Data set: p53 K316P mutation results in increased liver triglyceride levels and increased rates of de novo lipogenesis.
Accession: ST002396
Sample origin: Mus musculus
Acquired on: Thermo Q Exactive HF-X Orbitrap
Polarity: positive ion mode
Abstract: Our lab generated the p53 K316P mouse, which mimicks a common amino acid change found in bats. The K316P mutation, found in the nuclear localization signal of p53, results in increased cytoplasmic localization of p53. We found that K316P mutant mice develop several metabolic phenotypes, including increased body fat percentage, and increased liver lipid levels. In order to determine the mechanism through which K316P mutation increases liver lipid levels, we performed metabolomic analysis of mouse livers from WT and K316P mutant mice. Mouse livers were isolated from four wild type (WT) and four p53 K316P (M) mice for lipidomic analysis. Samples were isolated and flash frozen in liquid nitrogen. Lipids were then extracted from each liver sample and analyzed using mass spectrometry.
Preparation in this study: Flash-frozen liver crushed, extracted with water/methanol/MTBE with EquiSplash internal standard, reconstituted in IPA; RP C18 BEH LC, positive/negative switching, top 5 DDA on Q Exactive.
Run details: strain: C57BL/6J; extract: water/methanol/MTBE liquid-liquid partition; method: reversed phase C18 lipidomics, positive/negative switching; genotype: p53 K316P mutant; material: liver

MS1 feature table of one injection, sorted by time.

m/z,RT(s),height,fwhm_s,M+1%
1677.0909,576,8.0e6,8,-
1539.1227,576,6.5e6,6,-
574.4916,576,6.5e6,9,-
1090.7615,576,4.6e6,8,-
279.0936,576,2.8e6,6,-
385.2735,577,8.0e6,5,-
282.2790,577,7.5e6,5,-
1560.0998,577,4.5e6,6,-
354.2791,578,1.6e7,6,-
782.1744,579,9.0e6,9,-
218.6814,581,1.1e7,10,-
1496.0729,581,9.8e6,8,86
496.3396,581,8.9e6,20,-
1580.0678,582,1.8e7,8,96
1599.1207,583,2.2e7,8,-
1602.1512,583,8.9e6,9,-
1604.1563,583,5.2e6,6,-
830.5661,585,1.5e7,5,-
1643.1827,586,1.1e7,5,-
1461.1384,587,2.7e7,5,95
758.9646,588,9.8e6,10,-
1538.1168,588,8.8e6,10,146
1578.1469,590,2.5e7,8,116
1774.1215,590,2.2e7,5,93
218.6768,590,1.2e7,17,-
341.3049,590,1.0e7,8,-
502.3288,590,5.0e6,9,-
764.0066,590,4.0e6,8,-
218.6836,592,5.9e6,19,-
1653.0968,595,2.4e7,8,102
330.2792,595,1.1e7,6,-
313.2738,595,8.8e6,8,-
690.5074,595,6.1e6,5,-
860.6156,596,1.6e7,8,-
762.5059,596,1.4e7,6,-
1531.0567,596,1.1e7,6,-
339.2895,596,1.0e7,6,-
1528.1245,596,9.6e6,10,-
1515.0634,596,7.7e6,8,-
1489.0498,596,7.2e6,5,-
1504.0372,596,6.7e6,6,-
549.4886,596,5.5e6,6,-
1554.1520,597,2.6e7,8,97
790.5381,597,2.0e7,8,-
788.5207,597,1.9e7,6,48
1549.1061,597,1.7e7,8,-
1603.0773,597,1.4e7,8,74
1558.0861,597,9.7e6,6,134
1602.0724,597,7.5e6,8,-
650.5224,597,5.2e6,11,-
1616.1644,599,2.7e7,5,83
1574.1170,599,2.0e7,6,108
1578.0636,599,1.9e7,5,112
682.5625,599,1.8e7,5,-
615.4986,599,1.7e7,5,-
1590.1485,599,1.6e7,8,94
1630.0930,599,1.4e7,9,-
632.5251,599,1.3e7,5,-
863.5639,599,1.1e7,6,-
880.5915,599,1.0e7,5,-
830.5676,599,9.3e6,9,-
520.5095,599,7.6e6,6,-
597.4877,599,5.7e6,8,-
1604.1779,599,5.7e6,5,-
832.5850,600,1.6e7,18,-
838.5565,600,1.1e7,15,-
1552.0486,600,7.4e6,9,130
1561.0757,600,7.1e6,6,-
607.5091,601,9.4e6,8,-
1625.0836,601,7.5e6,6,47
822.5419,601,5.1e6,6,-
1456.0377,602,2.4e7,6,84
1464.0434,602,2.3e7,5,100
1474.0858,602,2.2e7,8,88
1511.1775,602,7.5e6,6,-
385.2739,602,5.9e6,10,-
814.6138,602,3.4e6,10,-
374.2689,602,2.5e6,10,-
774.5440,604,2.2e7,8,62
637.5190,604,1.8e7,6,53
306.2790,604,1.3e7,8,22
1494.0555,604,1.1e7,5,111
1469.1324,604,5.0e6,5,-
846.6010,604,3.5e6,14,-
1554.0682,605,2.6e7,8,99
1530.1507,605,2.4e7,8,100
738.5042,605,2.0e7,8,42
271.3126,605,2.0e7,6,19
337.2736,605,1.8e7,8,30
1512.0950,605,1.7e7,6,97
1491.0630,605,1.7e7,6,49
752.6067,605,1.4e7,6,-
1528.1428,605,1.1e7,5,-
886.6316,605,1.0e7,6,57
1578.1703,605,7.7e6,9,-
1520.0687,605,7.0e6,5,80
531.5477,605,6.7e6,6,-
495.5264,605,5.9e6,6,-
815.5536,605,5.7e6,13,-
633.5271,605,5.3e6,13,-
1455.0237,605,3.4e6,5,-
823.5448,605,2.3e6,9,-
665.5139,606,1.9e7,6,43
1555.1621,606,1.8e7,8,-
1538.1076,606,1.5e7,5,97
512.5314,606,3.4e6,5,-
647.5032,606,2.7e6,5,-
818.5680,608,8.5e6,8,43
553.5299,608,4.8e6,5,-
1536.1002,608,4.7e6,8,-
804.5522,608,4.0e6,11,-
1184.8407,608,2.5e6,26,-
653.5497,609,1.6e7,6,-
1533.0704,609,1.4e7,5,68
1655.1106,609,1.1e7,5,97
692.5599,609,9.0e6,5,-
609.5241,609,8.9e6,5,-
1701.1190,609,8.8e6,5,-
1605.0846,609,8.6e6,8,-
641.5147,609,3.0e6,5,-
240.2318,609,2.1e6,6,-
1552.1616,610,2.6e7,6,87
1579.1855,610,2.1e7,5,-
906.6066,610,2.0e7,6,50
911.5618,610,1.1e7,5,-
1642.1753,611,1.7e7,9,68
718.5738,611,1.0e7,12,35
1654.2179,611,6.6e6,8,90
807.6392,611,3.7e6,10,-
428.2843,611,2.1e6,22,-
1616.1651,613,1.9e7,10,109
641.5502,613,1.6e7,8,44
742.5736,613,1.2e7,6,35
1640.1615,613,7.9e6,9,102
208.7750,613,6.3e6,8,-
1598.1155,613,5.8e6,6,87
524.3723,613,4.4e6,8,-
828.3954,613,3.5e6,7,-
1690.1820,614,1.7e7,5,93
1626.1520,614,1.2e7,6,93
508.5820,614,3.1e6,8,-
850.5614,614,2.7e6,15,-
1545.1707,615,1.5e7,6,62
218.6805,615,6.7e6,18,-
1614.1405,615,3.7e6,12,81
570.5473,616,2.7e7,6,45
1588.1335,616,1.9e7,6,117
1584.1337,616,1.9e7,6,90
872.5586,616,1.7e7,14,55
1466.0559,616,1.2e7,5,86
1522.0887,616,6.6e6,5,-
1497.0797,616,5.9e6,5,-
1540.1288,616,4.2e6,4,-
1512.0915,616,3.2e6,5,-
1448.0500,618,2.7e7,5,85
1478.0598,618,2.2e7,5,-
361.2738,618,2.1e7,7,18
1474.0652,618,1.9e7,5,104
746.5112,618,1.8e7,7,49
364.2612,618,1.7e7,5,-
752.5509,618,1.6e7,4,-
609.5246,618,1.6e7,8,42
1492.0722,618,1.4e7,5,79
1535.1236,618,8.0e6,5,-
1537.0630,618,7.0e6,5,-
1500.0835,618,6.5e6,5,-
266.2841,618,6.2e6,5,-
1518.0747,618,6.1e6,5,-
788.5447,618,6.0e6,13,-
639.5344,618,5.9e6,5,-
1506.0786,618,5.5e6,5,-
1580.1918,618,5.5e6,8,-
1591.1455,618,5.1e6,5,-
1580.0850,618,5.0e6,5,106
484.2829,618,4.9e6,7,-
1490.0586,618,4.6e6,5,-
797.5081,618,4.3e6,10,-
1565.1381,618,3.5e6,9,-
733.5511,618,3.5e6,6,-
1455.8784,618,3.0e6,6,-
776.5592,619,1.4e7,9,41
863.6333,619,1.4e7,15,29
776.5206,619,7.7e6,5,56
780.6326,619,5.1e6,8,43
390.2769,619,4.3e6,5,-
387.2895,619,4.3e6,8,-
680.4796,620,1.9e7,5,36
723.5116,620,1.8e7,5,-
780.5536,620,1.7e7,8,48
685.4361,620,1.5e7,5,-
439.2038,620,1.4e7,6,-
679.4692,620,8.0e6,5,-
327.0781,620,6.5e6,5,-
383.1408,620,5.4e6,5,-
859.5978,620,4.8e6,6,-
844.5782,620,2.9e6,5,-
776.5959,620,2.8e6,15,-
1428.8570,620,2.8e6,5,-
830.5702,620,2.5e6,6,-
655.5665,622,2.6e7,5,41
337.2737,622,2.3e7,8,-
667.5295,622,1.2e7,5,-
684.5559,622,9.9e6,5,-
368.4253,622,9.5e6,8,27
838.5586,622,9.2e6,8,51
547.4721,622,9.0e6,5,-
1516.0620,622,7.5e6,8,92
243.2876,622,5.5e6,19,-
1090.7597,622,5.3e6,29,84
240.2322,622,3.9e6,6,-
649.5197,622,3.7e6,6,-
268.2636,622,2.0e6,6,-
1569.1693,623,2.1e7,19,-
1611.1208,623,2.0e7,5,-
573.4880,623,1.8e7,8,47
1626.1518,623,1.3e7,4,75
757.5540,623,8.3e6,9,-
753.5647,623,7.8e6,6,-
1548.0911,623,6.9e6,4,-
1613.1331,623,5.7e6,8,-
1575.1207,623,5.4e6,17,-
1628.1658,624,2.1e7,6,72
1518.1490,624,1.2e7,10,97
311.2582,624,7.8e6,5,-
1493.1394,624,5.7e6,6,-
730.5387,625,5.8e6,14,-
496.3402,625,5.4e6,10,-
218.6790,628,1.3e7,7,-
816.6110,628,4.3e6,8,-
226.1203,629,2.6e6,15,-
520.5096,632,1.4e7,5,-
848.5599,632,9.1e6,5,-
798.5431,632,6.1e6,12,-
818.6070,633,2.3e7,5,-
1578.1453,633,2.3e7,22,97
655.5666,633,2.2e7,5,36
550.6288,633,1.7e7,8,38
824.5553,633,1.6e7,5,42
783.6374,633,1.6e7,6,57
757.6228,633,1.6e7,6,34
750.5448,633,1.2e7,8,-
1618.1751,633,1.0e7,5,-
1595.1811,635,2.5e7,6,-
1634.2145,635,1.7e7,5,116
1583.1817,635,1.0e7,6,-
757.5583,635,3.5e6,5,-
218.6753,636,1.2e7,21,-
524.3712,636,8.1e6,9,-
795.6098,636,4.4e6,5,-
780.9229,637,6.5e6,5,-
792.3411,637,4.6e6,6,-
726.5430,637,4.0e6,8,-
1504.1297,638,8.3e6,8,82
330.2790,640,2.5e7,8,26
482.3246,640,6.4e6,5,-
1507.0915,640,5.3e6,5,-
1528.1326,641,1.5e7,9,95
310.3104,641,1.4e7,6,-
361.2738,641,8.5e6,5,-
869.6738,641,5.1e6,5,-
738.5447,641,4.6e6,5,-
1558.0710,642,2.3e7,6,112
667.5301,642,1.2e7,7,57
806.5113,642,9.6e6,7,-
1509.0742,642,3.2e6,8,-
684.5561,644,2.4e7,5,37
791.6140,644,1.6e7,5,-
385.2735,644,1.4e7,6,30
339.2894,644,1.3e7,7,22
663.4958,644,9.5e6,7,-
623.5033,644,8.8e6,8,47
281.2950,644,7.9e6,5,-
311.2369,644,6.8e6,5,-
649.5183,644,4.1e6,6,-
1545.1004,645,1.5e7,8,42
1646.2107,645,6.8e6,7,94
1577.1247,645,5.4e6,5,-
850.5728,646,1.2e7,10,45
665.5506,646,1.2e7,7,66
636.5435,646,4.3e6,5,-
1575.1116,646,3.9e6,12,-
1618.1790,646,3.8e6,8,148
522.5975,646,3.5e6,7,-
632.5689,646,2.2e6,7,-
1550.1174,647,1.1e7,10,76
1590.1760,647,8.0e6,7,53
1565.1676,647,7.6e6,5,-
218.6767,647,4.7e6,13,-
798.5406,647,3.1e6,8,-
1568.1654,649,2.4e7,5,93
1510.0829,649,2.2e7,7,106
1586.2148,649,2.0e7,7,102
850.6296,649,1.7e7,7,43
611.5406,649,1.3e7,7,-
306.2791,649,1.2e7,5,16
1610.2175,649,1.2e7,14,107
1518.1521,649,1.1e7,5,77
782.5116,649,8.9e6,7,46
389.3048,649,7.3e6,7,22
1462.0891,649,4.9e6,9,89
1502.1172,649,4.0e6,14,-
1635.2183,649,3.5e6,4,-
364.2612,649,3.2e6,5,-
1535.1939,649,2.8e6,9,-
845.6727,649,2.2e6,5,-
771.6384,650,2.6e7,5,-
1534.0857,650,1.2e7,9,85
1526.1196,652,1.7e7,7,91
846.5977,652,1.1e7,7,46
777.6478,652,4.6e6,5,-
664.4572,652,4.6e6,30,-
764.6128,652,4.1e6,5,-
657.5819,652,3.7e6,7,-
723.4940,652,3.3e6,7,-
740.5564,652,2.0e6,8,-
1092.7675,652,1.6e6,15,-
888.6479,653,2.4e7,7,56
669.5458,653,1.1e7,12,51
1533.2050,653,1.0e7,5,49
1559.2169,653,8.1e6,5,-
686.5730,653,8.1e6,12,54
829.6785,653,4.0e6,5,-
1603.1439,653,2.3e6,6,-
768.5881,654,2.4e7,5,-
742.5724,654,2.2e7,6,43
780.5869,654,1.3e7,12,41
818.6036,654,1.1e7,6,44
832.5844,654,1.1e7,19,-
840.5761,654,6.7e6,30,56
798.6601,654,6.5e6,7,-
1506.1876,654,6.1e6,5,111
709.5126,654,2.9e6,5,-
1585.1092,654,2.4e6,5,151
832.6255,654,2.1e6,6,-
1504.8887,655,1.6e7,6,89
848.6541,655,1.4e7,6,49
816.5504,655,1.2e7,5,61
1562.1136,655,1.2e7,8,77
1520.2007,655,7.3e6,5,90
1464.8966,655,7.2e6,5,60
1609.2231,655,7.1e6,8,-
1606.1834,655,5.2e6,9,86
900.5885,655,5.1e6,5,-
1588.1244,655,4.8e6,5,106
1585.2257,655,4.5e6,5,-
614.5593,655,4.0e6,5,-
1630.1803,655,3.8e6,7,-
1591.1615,655,3.0e6,8,-
1675.2462,655,2.9e6,7,99
1617.1703,655,2.4e6,7,-
1261.8097,655,9.7e5,9,-
1564.1334,657,2.1e7,8,83
1601.2341,657,1.3e7,5,-
1638.2453,657,1.0e7,5,120
1662.2432,657,7.9e6,4,-
1582.1964,657,7.6e6,8,-
1632.1997,657,6.0e6,8,112
1664.2511,657,4.8e6,5,-
764.5231,657,4.5e6,24,41
876.5898,657,4.0e6,9,-
749.5089,657,2.3e6,12,-
671.5522,657,1.6e6,8,-
793.6273,657,1.4e6,8,-
599.5039,658,2.2e7,8,40
1438.8802,658,1.5e7,7,83
681.4862,658,1.4e7,7,39
287.2371,658,1.3e7,5,-
691.5287,658,1.0e7,12,42
625.5201,658,9.2e6,10,50
269.2266,658,7.9e6,7,-
387.2898,658,5.4e6,7,-
584.5611,658,4.6e6,7,-
1473.9168,658,4.5e6,5,94
790.5629,658,4.4e6,8,39
808.5259,658,3.6e6,5,-
1279.8258,658,2.8e6,7,70
707.5021,658,2.7e6,12,-
695.5603,658,2.4e6,13,-
696.6501,658,2.4e6,11,-
332.2950,658,2.2e6,5,-
264.2689,658,2.1e6,7,-
607.3919,658,2.0e6,16,-
491.3733,658,1.8e6,12,-
642.5077,658,1.8e6,5,-
388.3940,658,1.3e6,14,-
559.5172,658,1.1e6,15,-
329.1676,658,1.1e6,12,-
856.5827,658,1.1e6,15,-
1552.1320,659,1.9e7,7,100
799.6407,659,8.5e6,5,-
1547.1210,659,4.8e6,7,142
756.5510,659,3.2e6,22,-
523.4729,659,3.1e6,13,-
1574.1086,659,2.8e6,16,-
1235.7988,659,1.9e6,5,99
1494.8456,659,1.9e6,5,111
1504.1123,661,2.7e7,5,104
549.4883,661,2.7e7,8,39
589.4806,661,2.4e7,7,39
1534.1212,661,2.4e7,5,98
